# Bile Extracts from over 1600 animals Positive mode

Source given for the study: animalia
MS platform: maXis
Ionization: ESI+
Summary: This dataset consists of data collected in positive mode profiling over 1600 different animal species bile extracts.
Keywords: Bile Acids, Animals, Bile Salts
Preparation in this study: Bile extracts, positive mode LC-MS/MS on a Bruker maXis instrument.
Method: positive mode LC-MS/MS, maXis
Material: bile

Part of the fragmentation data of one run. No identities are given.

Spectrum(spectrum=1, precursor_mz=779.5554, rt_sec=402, peak_mz=[104.115,109.105,146.955,146.984,164.999,184.076,185.072,186.067,265.255,374.181,441.173,449.211,467.267,478.325,491.805,504.345,505.281,505.352,526.320,577.467,577.523,578.511,578.546,597.481,599.502,600.512,636.422,645.428,721.435,721.493,722.483,722.554,723.312,723.494,724.486,725.489], rel=[6,3,12,93,18,59,5,4,5,3,6,3,8,11,5,14,4,5,6,11,30,7,9,4,87,15,4,3,3,6,5,4,3,100,30,5])

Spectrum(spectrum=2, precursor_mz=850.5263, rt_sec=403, peak_mz=[97.109,146.947,146.985,155.006,163.014,184.076,250.008,262.059,359.227,388.898,478.326,504.344,506.297,577.517,590.272,599.514,600.413,600.513,611.178,723.510,782.510,782.556,783.590,790.582], rel=[5,5,30,5,4,100,5,5,6,5,10,15,4,5,5,10,6,5,5,5,7,14,11,4])

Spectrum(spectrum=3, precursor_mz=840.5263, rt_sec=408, peak_mz=[146.985,165.000,184.050,184.076,185.080,203.966,230.155,262.067,425.259,437.157,478.344,479.323,504.336,577.516,599.443,599.492,600.524,723.445,723.505,724.496,782.454,782.560,783.593,784.611], rel=[36,4,23,100,12,4,5,7,13,4,6,4,12,23,5,11,6,5,14,11,9,27,14,5])

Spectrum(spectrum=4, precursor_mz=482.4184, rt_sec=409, peak_mz=[109.099,135.115,136.124,144.106,155.186,157.053,163.008,184.073,191.185,225.044,255.166,269.177,283.192,303.292,311.225,339.250,414.087,423.348,424.349,482.419], rel=[6,7,9,16,7,6,6,28,7,6,8,6,10,8,9,10,6,8,10,100])

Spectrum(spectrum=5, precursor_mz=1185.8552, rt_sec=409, peak_mz=[104.113,146.940,146.985,184.010,184.076,466.286,504.286,577.522,578.491,578.526,599.499,600.499,601.521,625.516,723.425,723.479,724.502,749.317,749.457,749.502,750.516,761.566,782.376,782.417,782.563,783.576,784.573,785.615,806.552,808.515,808.586,809.577,810.597], rel=[8,6,23,5,39,6,6,10,6,6,12,7,6,10,10,28,17,6,6,10,7,10,9,11,100,65,14,6,7,22,47,25,6])

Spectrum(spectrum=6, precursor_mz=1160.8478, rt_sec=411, peak_mz=[95.094,104.115,146.971,146.990,164.988,184.077,185.082,473.321,478.339,482.097,504.346,577.511,580.543,599.500,600.506,604.469,625.525,723.366,723.502,724.497,725.455,725.503,760.571,780.557,781.544,781.633,782.381,782.568,783.350,783.415,783.571,784.498,784.566,786.574,808.568,809.575], rel=[3,4,3,8,4,30,5,3,3,3,3,7,2,15,7,3,3,4,20,11,2,5,5,3,3,3,6,100,3,3,40,4,18,3,9,4])

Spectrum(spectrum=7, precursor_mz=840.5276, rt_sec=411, peak_mz=[104.107,140.072,146.985,184.075,185.078,195.017,198.093,262.050,425.308,444.927,478.321,498.308,504.247,504.349,577.513,578.510,599.495,600.497,676.388,677.985,721.470,723.488,724.505,734.860,782.476,782.563,783.538,783.578,784.495,784.586], rel=[5,3,23,100,5,3,4,6,3,3,3,3,5,3,9,3,19,5,3,3,3,12,4,3,4,18,8,12,4,5])

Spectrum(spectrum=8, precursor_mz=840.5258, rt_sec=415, peak_mz=[146.987,184.026,184.074,185.078,185.852,188.017,206.060,221.231,262.052,313.139,370.277,419.246,433.217,478.339,504.351,505.330,577.510,579.524,588.280,599.496,600.520,636.434,723.408,723.490,724.486,780.536,782.470,782.553,783.503,783.558,784.577,837.193], rel=[17,5,100,4,2,4,3,2,4,2,2,2,2,4,7,3,8,3,2,9,4,2,5,11,4,2,4,12,4,11,3,2])

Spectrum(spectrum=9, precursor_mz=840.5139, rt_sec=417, peak_mz=[104.111,114.025,125.005,146.983,164.985,184.075,185.080,186.081,194.110,200.046,262.047,314.026,478.329,496.779,504.354,506.434,518.293,577.399,577.531,578.537,580.279,581.270,599.407,599.502,600.509,601.485,721.458,723.430,723.502,724.426,724.466,724.501,782.565,783.527,783.567], rel=[5,4,3,15,4,100,15,4,4,4,3,3,11,3,4,3,4,4,10,6,3,3,5,14,5,3,4,6,25,3,5,8,26,8,10])

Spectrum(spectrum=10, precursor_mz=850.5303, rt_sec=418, peak_mz=[111.089,146.961,146.986,164.995,184.074,185.076,417.043,441.144,478.322,504.344,506.364,577.500,589.505,597.493,599.462,723.491,724.487,782.561,783.562,843.964], rel=[4,4,26,7,100,8,4,4,4,12,4,5,3,3,5,15,6,15,14,4])

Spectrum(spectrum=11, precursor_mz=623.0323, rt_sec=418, peak_mz=[125.997,184.075,185.079,204.977,245.937,269.933,289.941,290.938,292.928,329.954,331.939,332.943,333.952,334.941,349.966,351.941,351.968,353.951,371.961,373.970,391.969,393.970,411.983,413.977,415.973,455.983,457.987,475.934,475.993,477.981,478.996,539.905,540.007,541.014,558.017,623.030], rel=[5,42,6,4,6,6,16,6,5,6,9,5,5,5,9,5,11,7,7,5,5,34,7,18,22,26,11,5,35,37,7,7,100,14,45,96])

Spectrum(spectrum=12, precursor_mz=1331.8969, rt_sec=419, peak_mz=[104.117,183.963,184.076,185.076,186.083,258.093,650.445,651.429,690.473,691.459,723.493,730.497,754.532,755.537,760.576,761.573,770.530,771.538,772.492,772.547,773.494,773.541,774.543,782.555,783.559,784.571,785.582,786.600,789.592,790.458,790.555,791.564,808.585,1213.811,1214.786,1331.913], rel=[10,7,100,6,6,6,7,9,22,17,6,6,9,7,5,7,7,6,15,33,6,15,7,27,12,9,5,5,6,8,34,13,6,9,9,7])

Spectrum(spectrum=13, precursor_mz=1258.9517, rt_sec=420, peak_mz=[184.074,599.495,600.478,614.357,690.466,723.436,723.494,724.315,758.539,760.591,761.596,780.556,781.577,782.333,782.401,782.564,783.577,784.571,786.583,787.613,809.527], rel=[27,6,3,4,3,8,16,3,3,6,7,7,3,5,5,100,66,18,3,3,3])

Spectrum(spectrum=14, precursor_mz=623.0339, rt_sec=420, peak_mz=[125.997,168.004,184.077,191.960,246.923,287.950,289.947,290.926,291.941,311.943,329.960,331.958,351.960,353.946,354.942,356.945,371.972,373.959,391.982,393.969,395.967,411.977,413.974,414.940,415.973,455.987,457.987,475.994,477.002,477.991,478.989,540.008,541.010,558.017,602.013,623.032], rel=[4,4,26,4,4,8,8,6,6,5,5,12,9,10,5,4,5,5,6,23,7,4,14,4,14,19,6,17,5,47,10,100,15,38,4,91])

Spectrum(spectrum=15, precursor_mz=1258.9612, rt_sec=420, peak_mz=[146.984,184.040,184.076,185.076,585.318,723.439,723.495,724.490,749.392,758.587,760.557,760.607,781.560,782.356,782.471,782.568,783.574,784.579,786.585,787.604], rel=[5,3,22,3,3,4,10,7,3,4,7,7,3,4,12,100,52,11,6,4])

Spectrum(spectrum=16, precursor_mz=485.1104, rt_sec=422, peak_mz=[97.076,181.055,184.072,185.079,223.065,224.038,225.046,226.052,227.036,228.045,248.027,273.097,276.179,287.019,288.113,299.059,301.050,301.072,302.049,302.076,303.057,313.235,319.115,357.054,375.178,485.109], rel=[3,2,17,2,3,2,6,4,2,2,2,2,2,2,2,3,4,3,2,2,2,2,2,2,2,100])

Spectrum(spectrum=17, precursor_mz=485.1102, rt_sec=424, peak_mz=[149.043,172.101,184.076,223.062,225.034,225.061,226.057,227.043,228.028,228.062,285.978,288.003,300.062,301.058,328.960,357.072,363.034,478.316,485.110], rel=[3,4,23,9,5,12,5,10,5,4,4,3,6,19,4,9,3,4,100])

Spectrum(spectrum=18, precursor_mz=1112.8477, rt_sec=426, peak_mz=[146.986,184.074,479.339,504.327,577.518,579.512,599.440,599.495,600.498,723.321,723.494,724.503,725.501,782.567,783.569,784.393,784.584], rel=[12,13,2,3,4,2,2,15,6,2,31,14,3,100,39,2,12])

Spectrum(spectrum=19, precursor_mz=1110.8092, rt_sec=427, peak_mz=[146.984,184.074,577.518,578.527,599.503,600.511,601.507,723.491,724.497,725.497,780.554,782.566,783.432,783.568,784.572], rel=[22,12,6,2,18,8,3,32,15,4,2,100,3,44,13])

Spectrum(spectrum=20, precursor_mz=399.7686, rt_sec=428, peak_mz=[109.104,125.004,162.967,163.020,181.033,184.075,197.098,205.198,216.982,247.174,258.040,271.154,313.221,321.207,322.215,331.221,332.216,338.340,339.216,340.217,341.219,354.252,357.113,357.228,358.183,358.238,362.233], rel=[11,5,5,20,14,14,5,6,6,6,5,5,5,11,7,29,6,5,100,24,7,5,5,48,6,13,9])

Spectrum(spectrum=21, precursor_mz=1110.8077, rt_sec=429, peak_mz=[146.939,146.983,164.992,184.071,478.336,577.510,599.499,600.500,601.505,723.495,724.484,725.485,781.623,782.408,782.568,783.445,783.573,784.576,785.574,808.610,809.581], rel=[2,24,2,18,2,4,16,9,2,35,9,5,3,3,100,6,49,13,3,2,2])

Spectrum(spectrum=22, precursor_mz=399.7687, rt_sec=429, peak_mz=[125.001,136.999,163.016,181.017,184.072,216.984,258.035,264.273,295.272,313.212,319.169,321.212,331.127,331.175,331.215,339.138,339.220,340.222,341.147,343.178,343.213,354.235,357.193,357.230,358.146,358.225], rel=[18,5,6,7,15,7,5,5,5,15,6,19,5,6,25,4,100,18,5,6,7,5,12,38,5,10])

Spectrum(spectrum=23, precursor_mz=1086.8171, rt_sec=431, peak_mz=[146.943,146.983,164.991,184.077,185.083,376.200,504.326,577.484,577.526,578.505,599.500,600.402,600.504,601.508,723.314,723.495,724.452,724.505,725.485,725.546,760.572,782.444,782.570,783.410,783.473,783.578,784.566,808.585,902.484], rel=[2,35,3,27,2,2,3,5,8,5,18,2,7,4,2,40,6,18,3,4,2,13,100,3,7,41,10,3,2])

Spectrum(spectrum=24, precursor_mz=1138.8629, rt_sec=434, peak_mz=[146.984,164.987,184.020,184.078,478.334,562.299,577.513,599.408,599.447,599.505,600.418,600.460,601.512,721.484,723.331,723.498,724.498,725.543,749.526,753.581,760.600,780.535,781.551,782.363,782.565,783.478,783.576,784.568,808.558,809.561,809.621,837.698], rel=[17,2,2,31,3,2,6,2,5,12,2,3,3,2,3,26,11,4,5,4,4,4,4,3,100,9,49,16,4,3,2,2])

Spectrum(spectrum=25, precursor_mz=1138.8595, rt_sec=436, peak_mz=[146.984,184.076,185.063,303.193,478.334,504.372,506.338,577.519,599.509,600.492,601.525,723.415,723.499,724.376,724.500,725.497,749.521,760.565,780.538,782.329,782.380,782.566,783.489,783.569,784.469,784.526,784.585,808.518,808.585,809.572,810.573], rel=[15,100,5,5,6,5,5,9,19,6,5,5,15,6,10,6,7,16,8,7,9,86,5,53,5,12,12,7,18,8,6])

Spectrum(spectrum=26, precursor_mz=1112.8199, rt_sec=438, peak_mz=[146.953,146.983,164.996,167.065,184.049,184.075,500.330,504.301,577.523,599.422,599.499,600.471,600.521,601.491,618.345,723.495,724.451,724.497,725.444,725.499,749.499,760.596,780.554,782.374,782.567,783.464,783.566,784.572,785.591,808.592,809.568,810.598,891.388], rel=[3,20,3,2,11,35,3,3,3,4,16,5,6,3,2,24,10,11,2,4,3,3,5,3,100,6,42,12,3,6,3,3,3])

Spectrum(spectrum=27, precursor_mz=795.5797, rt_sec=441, peak_mz=[109.108,133.084,146.962,146.987,165.126,184.004,184.074,185.063,186.083,311.182,335.116,359.684,478.318,503.326,504.339,505.353,577.512,599.477,625.481,625.527,723.455,723.503,724.448,724.488,735.498,736.454,737.489,749.510,750.514,782.558,783.523,783.566,784.587], rel=[2,2,4,8,2,2,100,5,5,2,2,3,3,3,7,4,3,3,2,3,5,5,3,3,3,2,3,3,2,11,3,5,2])

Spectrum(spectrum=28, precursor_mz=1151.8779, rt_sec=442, peak_mz=[104.114,146.982,184.075,185.075,198.089,477.149,524.363,577.515,599.496,600.492,723.435,723.495,724.487,753.557,760.486,760.573,761.597,782.353,782.425,782.478,782.570,783.459,783.564,784.572,808.501,808.584,809.603,1056.726], rel=[4,13,100,4,4,2,2,2,8,4,4,17,3,3,3,11,16,6,4,8,45,2,15,5,3,2,4,2])

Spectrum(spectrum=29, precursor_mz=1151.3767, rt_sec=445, peak_mz=[104.109,146.988,184.075,185.077,198.088,478.329,504.366,577.521,578.511,599.478,600.508,723.438,723.494,724.496,724.534,749.517,755.591,760.593,761.582,762.591,782.566,783.564,784.455,784.575,809.551,827.655,833.666], rel=[4,12,100,7,3,2,2,5,2,8,5,5,12,4,3,3,2,19,8,3,27,20,3,4,4,4,3])

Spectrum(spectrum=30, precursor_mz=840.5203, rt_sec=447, peak_mz=[104.097,146.984,184.043,184.075,185.086,186.076,202.067,202.974,217.137,245.118,262.052,263.044,301.200,321.233,339.227,478.319,479.331,487.287,504.340,577.459,577.525,578.534,587.426,596.885,599.489,600.464,600.502,601.488,723.330,723.487,724.481,782.487,782.563,783.355,783.580], rel=[3,19,10,100,2,2,2,2,2,2,11,6,3,2,5,3,2,2,3,2,7,2,2,2,9,3,6,3,2,9,5,6,24,2,8])
